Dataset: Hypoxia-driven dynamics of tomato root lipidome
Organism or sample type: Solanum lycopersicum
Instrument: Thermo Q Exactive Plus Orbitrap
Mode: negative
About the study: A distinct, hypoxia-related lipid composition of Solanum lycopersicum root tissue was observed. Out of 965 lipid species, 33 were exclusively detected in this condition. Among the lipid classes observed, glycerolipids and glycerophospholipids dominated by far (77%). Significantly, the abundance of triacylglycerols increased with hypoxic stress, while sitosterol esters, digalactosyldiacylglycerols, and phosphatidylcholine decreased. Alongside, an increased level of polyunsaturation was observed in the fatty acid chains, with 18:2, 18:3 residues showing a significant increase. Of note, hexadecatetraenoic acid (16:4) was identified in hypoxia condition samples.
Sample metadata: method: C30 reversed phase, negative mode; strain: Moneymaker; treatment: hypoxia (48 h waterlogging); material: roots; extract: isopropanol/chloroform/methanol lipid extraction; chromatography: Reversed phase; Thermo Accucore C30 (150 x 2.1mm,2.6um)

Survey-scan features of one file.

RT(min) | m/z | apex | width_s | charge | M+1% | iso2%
25.01 | 101.9323 | 1.7e5 | 18 | - | - | -
25.01 | 100.9245 | 1.6e5 | 19 | - | - | -
25.01 | 258.9008 | 1.4e5 | 13 | - | - | -
25.01 | 188.8871 | 1.1e5 | 16 | - | - | -
25.01 | 290.8658 | 1.1e5 | 15 | - | - | -
25.01 | 136.8904 | 8.7e4 | 16 | - | - | -
25.01 | 131.9144 | 8.3e4 | 21 | - | - | -
25.01 | 200.8582 | 7.0e4 | 15 | - | - | -
25.01 | 186.8872 | 6.3e4 | 18 | - | - | -
25.01 | 165.8364 | 5.4e4 | 11 | - | - | -
25.04 | 159.9779 | 2.1e5 | 21 | - | - | -
25.04 | 959.7321 | 1.1e5 | 6 | - | - | -
25.04 | 208.8482 | 6.6e4 | 16 | - | - | -
25.04 | 214.8510 | 5.7e4 | 16 | - | - | -
25.04 | 193.9307 | 5.6e4 | 29 | - | - | -
25.04 | 163.8393 | 5.5e4 | 16 | - | - | -
25.04 | 137.0344 | 5.4e4 | 20 | - | - | -
25.07 | 113.0229 | 2.7e5 | 10 | - | - | -
25.07 | 134.8934 | 2.7e5 | 19 | - | - | -
25.07 | 112.9800 | 2.1e5 | 18 | - | - | -
25.07 | 112.9443 | 1.6e5 | 6 | - | - | -
25.07 | 212.8491 | 1.5e5 | 16 | - | - | -
25.07 | 209.8493 | 1.0e5 | 14 | - | - | -
25.07 | 210.8483 | 9.7e4 | 12 | - | - | -
25.07 | 206.8502 | 7.2e4 | 16 | - | - | -
25.07 | 196.8538 | 6.6e4 | 16 | - | - | -
25.09 | 113.0237 | 1.8e5 | 13 | - | - | -
25.12 | 722.6674 | 1.0e5 | 6 | 1 | 40 | -
25.14 | 696.6515 | 2.8e5 | 5 | 1 | 44 | 8
25.14 | 721.4636 | 8.9e4 | 5 | 2 | 135 | -
25.16 | 752.6775 | 8.3e4 | 8 | 1 | 52 | -
25.19 | 127.0387 | 8.5e4 | 11 | - | - | -
25.22 | 842.6646 | 8.3e4 | 6 | 1 | 49 | -
25.24 | 113.0230 | 2.2e5 | 4 | - | - | -
25.25 | 116.9195 | 3.9e5 | 10 | - | - | -
25.25 | 859.6672 | 3.5e5 | 7 | 1 | 65 | -
25.27 | 112.9802 | 1.5e5 | 14 | - | - | -
25.27 | 239.0596 | 1.3e5 | 7 | - | - | -
25.27 | 313.0788 | 8.7e4 | 6 | - | - | -
25.27 | 223.0281 | 7.8e4 | 5 | - | - | -
25.27 | 165.0399 | 7.8e4 | 7 | - | - | -
25.30 | 665.5884 | 1.2e5 | 7 | 1 | 62 | -
25.32 | 248.9603 | 5.6e5 | 6 | - | - | -
25.32 | 740.6779 | 1.4e5 | 8 | 1 | 52 | -
25.32 | 183.8971 | 8.4e4 | 25 | - | - | -
25.32 | 190.8586 | 5.4e4 | 19 | - | - | -
25.35 | 287.8662 | 7.9e4 | 19 | - | - | -
25.38 | 973.7484 | 1.1e5 | 6 | - | - | -
25.41 | 113.0227 | 2.9e5 | 11 | - | - | -
25.43 | 842.6647 | 1.1e5 | 7 | - | - | -
25.43 | 258.9008 | 9.3e4 | 19 | - | - | -
25.46 | 138.0185 | 3.0e5 | 54 | - | - | -
25.46 | 112.9447 | 2.2e5 | 10 | - | - | -
25.46 | 643.1790 | 1.0e5 | 21 | 1 | 56 | -
25.46 | 208.8483 | 9.9e4 | 16 | - | - | -
25.46 | 336.8557 | 6.6e4 | 21 | - | - | -
25.46 | 168.8353 | 6.2e4 | 19 | - | - | -
25.46 | 112.9906 | 5.3e4 | 15 | - | - | -
25.49 | 117.9350 | 4.5e5 | 11 | - | - | -
25.49 | 113.9249 | 2.5e5 | 96 | - | - | -
25.49 | 189.9204 | 2.2e5 | 100 | - | - | -
25.49 | 407.1689 | 1.4e5 | 21 | - | - | -
25.49 | 197.9625 | 1.1e5 | 11 | - | - | -
25.49 | 163.8393 | 8.6e4 | 19 | - | - | -
25.49 | 165.8364 | 7.6e4 | 19 | - | - | -
25.49 | 294.9503 | 6.6e4 | 11 | - | - | -
25.51 | 145.9225 | 3.7e5 | 112 | 1 | 10 | -
25.51 | 118.9229 | 3.0e5 | 18 | - | - | -
25.51 | 112.9801 | 2.4e5 | 25 | - | - | -
25.51 | 113.0241 | 1.6e5 | 8 | - | - | -
25.51 | 101.9323 | 1.6e5 | 74 | - | - | -
25.51 | 142.9279 | 1.5e5 | 81 | - | - | -
25.51 | 271.0162 | 1.2e5 | 11 | - | - | -
25.51 | 290.8657 | 1.2e5 | 19 | - | - | -
25.51 | 118.9255 | 1.1e5 | 26 | - | - | -
25.51 | 170.8323 | 9.5e4 | 19 | - | - | -
25.51 | 627.5726 | 7.9e4 | 10 | - | - | -
25.51 | 210.9160 | 7.7e4 | 19 | - | - | -
25.51 | 158.8922 | 6.5e4 | 23 | - | - | -
25.51 | 196.8783 | 6.4e4 | 23 | - | - | -
25.51 | 118.9352 | 6.4e4 | 21 | - | - | -
25.51 | 194.8775 | 5.9e4 | 23 | - | - | -
25.51 | 241.8563 | 5.5e4 | 13 | - | - | -
25.51 | 134.9206 | 5.4e4 | 73 | - | - | -
25.51 | 101.9227 | 5.3e4 | 110 | - | - | -
25.54 | 116.9195 | 5.5e5 | 38 | - | - | -
25.54 | 551.1988 | 2.8e5 | 13 | 1 | 28 | -
25.54 | 112.9875 | 2.6e5 | 16 | - | - | -
25.54 | 112.9457 | 2.6e5 | 21 | - | - | -
25.54 | 597.1889 | 2.2e5 | 13 | 1 | 34 | -
25.54 | 437.2058 | 2.1e5 | 16 | 1 | 31 | -
25.54 | 160.9728 | 1.9e5 | 27 | - | - | -
25.54 | 180.9723 | 1.1e5 | 22 | - | - | -
25.54 | 299.9192 | 1.1e5 | 21 | - | - | -
25.54 | 127.0387 | 9.3e4 | 21 | - | - | -
25.54 | 251.8854 | 7.3e4 | 13 | - | - | -
25.54 | 319.8729 | 6.6e4 | 13 | - | - | -
25.57 | 329.9017 | 5.1e4 | 13 | - | - | -
25.59 | 885.6828 | 5.0e5 | 7 | 1 | 49 | 20
25.59 | 113.0228 | 2.7e5 | 8 | - | - | -
25.59 | 899.6984 | 6.8e4 | 13 | 1 | 70 | -
25.62 | 873.6828 | 1.5e5 | 8 | 1 | 54 | -
25.68 | 239.0595 | 2.6e5 | 6 | - | - | -
25.68 | 165.0399 | 1.6e5 | 6 | - | - | -
25.68 | 313.0787 | 1.5e5 | 6 | - | - | -
25.68 | 223.0280 | 1.1e5 | 5 | - | - | -
25.68 | 722.4715 | 1.0e5 | 6 | 2 | 87 | -
25.72 | 112.9976 | 7.9e4 | 21 | - | - | -
25.75 | 868.6802 | 8.3e4 | 6 | 1 | 71 | -
25.77 | 196.8539 | 8.9e4 | 8 | - | - | -
25.77 | 178.8581 | 6.6e4 | 11 | - | - | -
25.80 | 336.8557 | 6.3e4 | 9 | - | - | -
25.80 | 334.8550 | 5.3e4 | 11 | - | - | -
25.83 | 112.9802 | 2.0e5 | 35 | - | - | -
25.86 | 294.9504 | 7.2e4 | 16 | - | - | -
25.86 | 319.8729 | 5.5e4 | 10 | - | - | -
25.88 | 551.1988 | 4.2e5 | 7 | 1 | 27 | -
25.88 | 197.9625 | 3.2e5 | 8 | - | - | -
25.88 | 899.6985 | 2.7e5 | 8 | 1 | 55 | 16
25.88 | 180.9723 | 1.9e5 | 18 | - | - | -
25.88 | 165.8364 | 1.6e5 | 10 | - | - | -
25.88 | 170.8323 | 1.6e5 | 16 | - | - | -
25.88 | 163.8393 | 1.6e5 | 10 | - | - | -
25.88 | 154.9727 | 1.1e5 | 8 | - | - | -
25.88 | 168.8353 | 1.1e5 | 11 | - | - | -
25.88 | 241.8564 | 8.8e4 | 8 | - | - | -
25.88 | 173.8682 | 8.2e4 | 8 | - | - | -
25.88 | 172.8292 | 8.2e4 | 8 | - | - | -
25.88 | 195.0244 | 8.0e4 | 8 | - | - | -
25.88 | 280.8984 | 7.4e4 | 8 | - | - | -
25.88 | 243.8533 | 7.1e4 | 7 | - | - | -
25.88 | 314.0972 | 7.1e4 | 7 | - | - | -
25.88 | 190.8587 | 6.3e4 | 16 | - | - | -
25.88 | 251.8852 | 6.1e4 | 16 | - | - | -
25.88 | 264.9344 | 5.6e4 | 5 | - | - | -
25.88 | 129.8781 | 5.5e4 | 8 | - | - | -
25.88 | 193.9307 | 5.4e4 | 26 | - | - | -
25.88 | 167.8334 | 5.2e4 | 7 | - | - | -
25.91 | 183.8971 | 1.0e5 | 20 | - | - | -
25.91 | 260.9164 | 1.0e5 | 123 | - | - | -
25.94 | 856.6802 | 1.9e5 | 7 | 1 | 57 | -
25.99 | 641.5882 | 5.2e5 | 7 | 1 | 48 | 11
25.99 | 239.0597 | 1.4e5 | 7 | - | - | -
25.99 | 313.0788 | 1.0e5 | 8 | - | - | -
25.99 | 165.0400 | 7.1e4 | 7 | - | - | -
26.05 | 597.1888 | 1.6e5 | 8 | 1 | 37 | -
26.05 | 271.0161 | 1.6e5 | 8 | - | - | -
26.05 | 437.2058 | 1.5e5 | 33 | 1 | 24 | -
26.05 | 552.2018 | 8.2e4 | 8 | - | - | -
26.05 | 643.1787 | 7.0e4 | 10 | 1 | 35 | -
26.05 | 667.6035 | 6.4e4 | 8 | 1 | 62 | -
26.05 | 176.9124 | 6.3e4 | 28 | - | - | -
26.05 | 227.9815 | 5.4e4 | 10 | - | - | -
26.07 | 195.8101 | 5.6e4 | 7 | - | - | -
26.10 | 145.0495 | 4.0e5 | 35 | - | - | -
26.13 | 112.9976 | 8.2e4 | 23 | - | - | -
26.15 | 127.0386 | 1.0e5 | 50 | - | - | -
26.18 | 134.8934 | 4.5e5 | 28 | - | - | -
26.18 | 113.0229 | 2.8e5 | 34 | - | - | -
26.18 | 112.9809 | 1.9e5 | 33 | - | - | -
26.18 | 136.8905 | 1.4e5 | 28 | - | - | -
26.18 | 135.8936 | 5.2e4 | 26 | - | - | -
26.21 | 882.6958 | 1.5e5 | 7 | 1 | 61 | -
26.21 | 196.8539 | 7.4e4 | 15 | - | - | -
26.21 | 724.6828 | 5.3e4 | 8 | 1 | 54 | -
26.24 | 212.8491 | 2.5e5 | 28 | - | - | -
26.24 | 209.8493 | 2.0e5 | 26 | - | - | -
26.24 | 210.8484 | 1.9e5 | 26 | - | - | -
26.24 | 206.8503 | 1.8e5 | 28 | - | - | -
26.24 | 208.8483 | 1.4e5 | 28 | - | - | -
26.24 | 214.8511 | 1.3e5 | 24 | - | - | -
26.24 | 214.8460 | 1.1e5 | 26 | - | - | -
26.24 | 211.8502 | 1.0e5 | 29 | - | - | -
26.24 | 178.8582 | 7.4e4 | 26 | - | - | -
26.24 | 177.8591 | 6.7e4 | 26 | - | - | -
26.26 | 655.6038 | 8.8e4 | 8 | 1 | 55 | -
26.29 | 239.0596 | 1.0e5 | 8 | - | - | -
26.29 | 165.0399 | 9.4e4 | 10 | - | - | -
26.29 | 313.0788 | 8.1e4 | 7 | - | - | -
26.32 | 112.9802 | 2.2e5 | 42 | - | - | -
26.34 | 112.9447 | 2.1e5 | 18 | - | - | -
26.34 | 887.6986 | 2.0e5 | 6 | 1 | 54 | -
26.40 | 597.1890 | 1.8e5 | 20 | - | - | -
26.40 | 407.1689 | 1.6e5 | 41 | 1 | 21 | -
26.40 | 643.1791 | 8.0e4 | 11 | 1 | 51 | -
26.43 | 294.9504 | 7.9e4 | 11 | - | - | -
26.45 | 280.8985 | 1.3e5 | 11 | - | - | -
26.45 | 319.8730 | 1.1e5 | 10 | - | - | -
26.45 | 190.8587 | 1.0e5 | 13 | - | - | -
26.48 | 154.9727 | 3.5e5 | 6 | - | - | -
26.48 | 195.0244 | 2.3e5 | 6 | - | - | -
26.48 | 261.9143 | 2.3e5 | 55 | - | - | -
26.48 | 188.8871 | 2.1e5 | 28 | - | - | -
26.48 | 168.8354 | 2.1e5 | 8 | - | - | -
26.48 | 264.9346 | 1.8e5 | 6 | - | - | -
26.48 | 241.8564 | 1.7e5 | 8 | - | - | -
26.48 | 156.8939 | 1.6e5 | 31 | - | - | -
26.48 | 183.8972 | 1.5e5 | 10 | - | - | -
26.48 | 172.8292 | 1.5e5 | 10 | - | - | -
26.48 | 173.8682 | 1.3e5 | 8 | - | - | -
26.48 | 129.8781 | 1.2e5 | 8 | - | - | -
26.48 | 320.0601 | 1.2e5 | 8 | - | - | -
26.48 | 243.8535 | 1.2e5 | 10 | - | - | -
26.48 | 246.8524 | 9.9e4 | 10 | - | - | -
26.48 | 251.8854 | 9.4e4 | 13 | - | - | -
26.48 | 175.8653 | 8.5e4 | 10 | - | - | -
26.48 | 131.8751 | 7.8e4 | 8 | - | - | -
26.48 | 129.9745 | 6.4e4 | 10 | - | - | -
26.48 | 250.8470 | 6.2e4 | 10 | - | - | -
26.48 | 329.9018 | 6.1e4 | 13 | - | - | -
26.48 | 185.8942 | 5.9e4 | 10 | - | - | -
26.48 | 397.8891 | 5.7e4 | 10 | - | - | -
26.51 | 170.8324 | 3.6e5 | 8 | - | - | -
26.51 | 190.8877 | 3.2e5 | 28 | - | - | -
26.51 | 163.8394 | 3.0e5 | 10 | - | - | -
26.51 | 165.8364 | 2.9e5 | 10 | - | - | -
26.51 | 187.8881 | 2.0e5 | 28 | - | - | -
26.51 | 184.8890 | 1.8e5 | 29 | - | - | -
26.51 | 186.8873 | 1.3e5 | 24 | - | - | -
26.51 | 293.0493 | 1.2e5 | 8 | - | - | -
26.51 | 127.0388 | 1.0e5 | 13 | - | - | -
26.51 | 167.8334 | 9.5e4 | 10 | - | - | -
26.51 | 174.8280 | 8.2e4 | 8 | - | - | -
26.51 | 112.9976 | 6.7e4 | 20 | - | - | -
26.51 | 139.9070 | 6.4e4 | 11 | - | - | -
26.51 | 144.0267 | 6.0e4 | 8 | - | - | -
26.53 | 239.0596 | 2.7e5 | 6 | - | - | -
26.53 | 165.0400 | 1.7e5 | 6 | - | - | -
26.53 | 313.0788 | 1.6e5 | 6 | - | - | -
26.53 | 164.8945 | 1.1e5 | 11 | - | - | -
26.53 | 223.0281 | 1.1e5 | 6 | - | - | -
26.59 | 913.7145 | 3.3e5 | 7 | 1 | 70 | -
26.62 | 901.7142 | 1.5e5 | 7 | - | - | -
26.62 | 211.8501 | 1.0e5 | 29 | - | - | -
26.62 | 193.8542 | 6.1e4 | 13 | - | - | -
26.64 | 197.8073 | 1.2e5 | 16 | - | - | -
26.64 | 199.8044 | 5.4e4 | 20 | - | - | -
26.67 | 138.0185 | 3.1e5 | 95 | - | - | -
26.67 | 180.8587 | 1.0e5 | 28 | - | - | -
26.67 | 195.8102 | 9.1e4 | 16 | - | - | -
26.67 | 643.1793 | 6.9e4 | 23 | 1 | 51 | -
26.67 | 336.8557 | 6.6e4 | 24 | - | - | -
26.70 | 111.0074 | 5.8e4 | 34 | - | - | -
26.72 | 174.8601 | 7.8e4 | 31 | - | - | -
26.75 | 927.7302 | 3.5e5 | 8 | 1 | 63 | 24
26.75 | 239.0597 | 1.6e5 | 7 | - | - | -
26.75 | 313.0788 | 1.3e5 | 8 | - | - | -
26.75 | 165.0400 | 9.8e4 | 7 | - | - | -
26.75 | 223.0281 | 6.9e4 | 8 | - | - | -
26.75 | 748.6176 | 6.1e4 | 8 | - | - | -
26.81 | 113.0230 | 2.7e5 | 18 | - | - | -
26.81 | 669.6198 | 1.1e5 | 8 | 1 | 60 | -
26.83 | 112.9976 | 8.0e4 | 13 | - | - | -
26.86 | 915.7301 | 3.2e5 | 6 | 1 | 54 | 21
26.89 | 112.9805 | 2.3e5 | 36 | - | - | -
26.89 | 112.9801 | 2.1e5 | 18 | - | - | -
26.94 | 271.0162 | 2.7e5 | 24 | - | - | -
26.94 | 313.0789 | 8.6e4 | 7 | - | - | -
27.00 | 927.7301 | 2.7e5 | 8 | 1 | 56 | -
27.00 | 189.8883 | 1.4e5 | 16 | - | - | -
27.00 | 280.8985 | 1.2e5 | 28 | - | - | -
27.02 | 144.0267 | 8.7e4 | 10 | - | - | -
27.05 | 220.8771 | 5.1e5 | 15 | - | - | -
27.05 | 219.8783 | 4.9e5 | 15 | - | - | -
27.05 | 216.8792 | 4.5e5 | 16 | - | - | -
27.05 | 170.8324 | 3.8e5 | 13 | - | - | -
27.05 | 165.8364 | 3.3e5 | 10 | - | - | -
27.05 | 163.8394 | 3.3e5 | 10 | - | - | -
27.05 | 154.9727 | 3.2e5 | 10 | - | - | -
27.05 | 224.8799 | 3.2e5 | 15 | - | - | -
27.05 | 218.8775 | 3.0e5 | 15 | - | - | -
27.05 | 221.8785 | 2.8e5 | 13 | - | - | -
27.05 | 168.8354 | 2.8e5 | 13 | - | - | -
27.05 | 195.0244 | 2.7e5 | 10 | - | - | -
27.05 | 162.8925 | 2.6e5 | 16 | - | - | -
27.05 | 160.8917 | 1.8e5 | 49 | - | - | -
27.05 | 264.9346 | 1.7e5 | 8 | - | - | -
27.05 | 241.8564 | 1.6e5 | 11 | - | - | -
27.05 | 172.8293 | 1.6e5 | 13 | 1 | 12 | 38
27.05 | 183.8972 | 1.3e5 | 11 | - | - | -
27.05 | 192.8898 | 1.3e5 | 13 | - | - | -
27.05 | 243.8535 | 1.0e5 | 11 | - | - | -
27.05 | 320.0601 | 1.0e5 | 11 | - | - | -
27.05 | 293.0493 | 9.9e4 | 8 | - | - | -
27.05 | 158.8922 | 9.7e4 | 13 | - | - | -
27.05 | 167.8334 | 9.5e4 | 11 | - | - | -
27.05 | 173.8682 | 8.8e4 | 10 | - | - | -
27.05 | 129.8781 | 8.6e4 | 10 | - | - | -
27.05 | 314.0973 | 7.9e4 | 15 | - | - | -
27.05 | 250.8471 | 7.6e4 | 11 | - | - | -
27.05 | 170.9434 | 7.4e4 | 10 | - | - | -
27.05 | 175.8654 | 6.5e4 | 8 | - | - | -
27.05 | 127.0364 | 6.0e4 | 11 | - | - | -
27.05 | 192.8558 | 5.7e4 | 29 | - | - | -
27.05 | 193.8788 | 5.5e4 | 57 | - | - | -
27.05 | 397.8892 | 5.3e4 | 13 | - | - | -
27.08 | 129.9746 | 6.8e4 | 11 | - | - | -
27.08 | 194.8776 | 6.6e4 | 55 | - | - | -
27.08 | 173.9254 | 6.1e4 | 20 | - | - | -
27.08 | 164.8882 | 5.7e4 | 46 | - | - | -
27.10 | 239.0597 | 2.2e5 | 6 | - | - | -
27.10 | 313.0788 | 2.0e5 | 6 | - | - | -
27.10 | 165.0400 | 1.5e5 | 6 | - | - | -
27.10 | 223.0281 | 8.8e4 | 8 | - | - | -
27.16 | 915.7304 | 4.4e5 | 8 | 1 | 64 | 21
27.19 | 112.9456 | 2.1e5 | 26 | - | - | -
27.24 | 929.7458 | 2.3e5 | 7 | 1 | 54 | -
27.27 | 220.8771 | 4.0e5 | 10 | - | - | -
27.27 | 219.8783 | 4.0e5 | 10 | - | - | -
27.27 | 216.8792 | 3.6e5 | 10 | - | - | -
27.27 | 221.8784 | 2.7e5 | 10 | - | - | -
27.27 | 224.8799 | 2.7e5 | 10 | - | - | -
27.27 | 190.8877 | 2.6e5 | 10 | - | - | -
27.27 | 163.8394 | 2.5e5 | 10 | - | - | -
27.27 | 218.8776 | 2.2e5 | 10 | - | - | -
27.27 | 239.0596 | 2.1e5 | 7 | - | - | -
27.27 | 187.8881 | 1.9e5 | 10 | - | - | -
27.27 | 195.0245 | 1.9e5 | 8 | - | - | -
27.27 | 188.8871 | 1.7e5 | 10 | - | - | -
27.27 | 313.0788 | 1.7e5 | 8 | - | - | -
27.27 | 172.8292 | 1.5e5 | 10 | - | - | -
27.27 | 165.0400 | 1.4e5 | 8 | - | - | -
27.27 | 189.8883 | 1.0e5 | 10 | - | - | -
27.27 | 264.9346 | 8.9e4 | 7 | - | - | -
27.27 | 320.0601 | 8.8e4 | 8 | - | - | -
27.27 | 158.8922 | 8.0e4 | 37 | - | - | -
27.27 | 293.0495 | 7.2e4 | 8 | - | - | -
27.29 | 154.9727 | 2.4e5 | 8 | - | - | -
27.29 | 407.1690 | 1.2e5 | 16 | - | - | -
27.29 | 146.9649 | 8.0e4 | 10 | - | - | -
27.29 | 111.0074 | 5.6e4 | 23 | - | - | -
27.38 | 929.7457 | 2.7e5 | 7 | - | - | -
27.38 | 112.9803 | 2.1e5 | 50 | - | - | -
27.38 | 112.9446 | 1.8e5 | 5 | - | - | -
27.43 | 271.0162 | 3.3e5 | 18 | - | - | -
27.43 | 112.9454 | 1.9e5 | 10 | - | - | -
27.46 | 112.9977 | 8.4e4 | 44 | - | - | -
27.51 | 929.7458 | 3.7e5 | 6 | 1 | 69 | 22
27.51 | 154.9727 | 3.3e5 | 20 | - | - | -
27.51 | 195.0245 | 2.5e5 | 8 | - | - | -
27.51 | 168.8354 | 1.8e5 | 23 | - | - | -
27.51 | 264.9346 | 1.3e5 | 6 | - | - | -
27.51 | 246.8525 | 1.1e5 | 20 | - | - | -
27.51 | 243.8535 | 9.1e4 | 29 | - | - | -
27.51 | 144.0267 | 7.0e4 | 24 | - | - | -
27.51 | 127.0364 | 5.5e4 | 24 | - | - | -
27.54 | 239.0596 | 2.7e5 | 7 | - | - | -
27.54 | 313.0787 | 1.5e5 | 7 | - | - | -
27.54 | 165.0400 | 1.3e5 | 7 | - | - | -
27.54 | 223.0281 | 7.9e4 | 8 | - | - | -
27.70 | 280.8985 | 1.4e5 | 24 | - | - | -
27.73 | 384.9354 | 8.6e4 | 13 | - | - | -
27.86 | 113.0230 | 2.8e5 | 34 | - | - | -
27.89 | 957.7767 | 5.1e5 | 7 | 1 | 59 | -
27.97 | 112.9977 | 7.6e4 | 20 | - | - | -
28.05 | 112.9805 | 1.9e5 | 60 | - | - | -
28.08 | 146.9225 | 9.8e4 | 34 | - | - | -
28.11 | 983.7924 | 2.2e5 | 8 | 1 | 65 | -
28.11 | 112.9458 | 2.0e5 | 21 | - | - | -
28.11 | 319.8729 | 1.2e5 | 106 | - | - | -
28.11 | 113.0242 | 1.1e5 | 13 | - | - | -
28.19 | 228.9056 | 1.3e5 | 149 | - | - | -
28.24 | 138.0185 | 3.5e5 | 68 | - | - | -
28.27 | 112.9803 | 2.2e5 | 42 | - | - | -
28.27 | 194.8776 | 6.9e4 | 96 | - | - | -
28.30 | 113.0239 | 2.1e5 | 10 | - | - | -
28.30 | 112.9805 | 2.0e5 | 34 | - | - | -
28.30 | 190.8796 | 5.9e4 | 71 | - | - | -
28.33 | 213.9102 | 1.2e5 | 148 | - | - | -
28.35 | 997.8078 | 1.4e5 | 11 | 1 | 68 | -
28.38 | 314.0973 | 1.0e5 | 120 | - | - | -
28.43 | 985.8078 | 2.0e5 | 7 | 1 | 64 | -
28.43 | 336.8558 | 5.4e4 | 23 | - | - | -
28.46 | 280.8984 | 2.2e5 | 81 | - | - | -
28.54 | 146.9224 | 7.4e4 | 15 | - | - | -
28.57 | 112.9809 | 2.0e5 | 13 | - | - | -
28.57 | 320.0600 | 9.5e4 | 102 | - | - | -
28.60 | 154.9727 | 5.2e5 | 93 | - | - | -
28.62 | 195.0244 | 4.2e5 | 93 | - | - | -
28.62 | 293.0494 | 1.0e5 | 83 | - | - | -
28.62 | 193.8788 | 8.7e4 | 60 | - | - | -
28.62 | 286.0271 | 7.8e4 | 83 | - | - | -
28.62 | 234.9236 | 5.2e4 | 96 | - | - | -
28.65 | 112.9976 | 8.0e4 | 28 | - | - | -
28.65 | 164.8881 | 6.1e4 | 99 | - | - | -
28.65 | 249.0893 | 5.3e4 | 49 | - | - | -
28.76 | 112.9450 | 2.1e5 | 32 | - | - | -
28.76 | 294.9505 | 1.8e5 | 112 | - | - | -
28.81 | 146.9223 | 7.8e4 | 11 | - | - | -
28.87 | 112.9909 | 6.1e4 | 37 | - | - | -
28.89 | 289.8664 | 2.0e5 | 386 | - | - | -
28.89 | 112.9462 | 1.9e5 | 8 | - | - | -
28.95 | 113.0229 | 2.8e5 | 19 | - | - | -
28.95 | 112.9976 | 7.9e4 | 19 | - | - | -
29.00 | 129.9745 | 8.5e4 | 67 | - | - | -
29.11 | 355.0738 | 5.5e4 | 96 | - | - | -
29.14 | 384.9355 | 3.6e5 | 89 | 1 | 9 | -
29.14 | 264.9346 | 2.1e5 | 78 | - | - | -
29.14 | 112.9803 | 2.1e5 | 24 | - | - | -
29.14 | 146.9649 | 1.7e5 | 75 | - | - | -
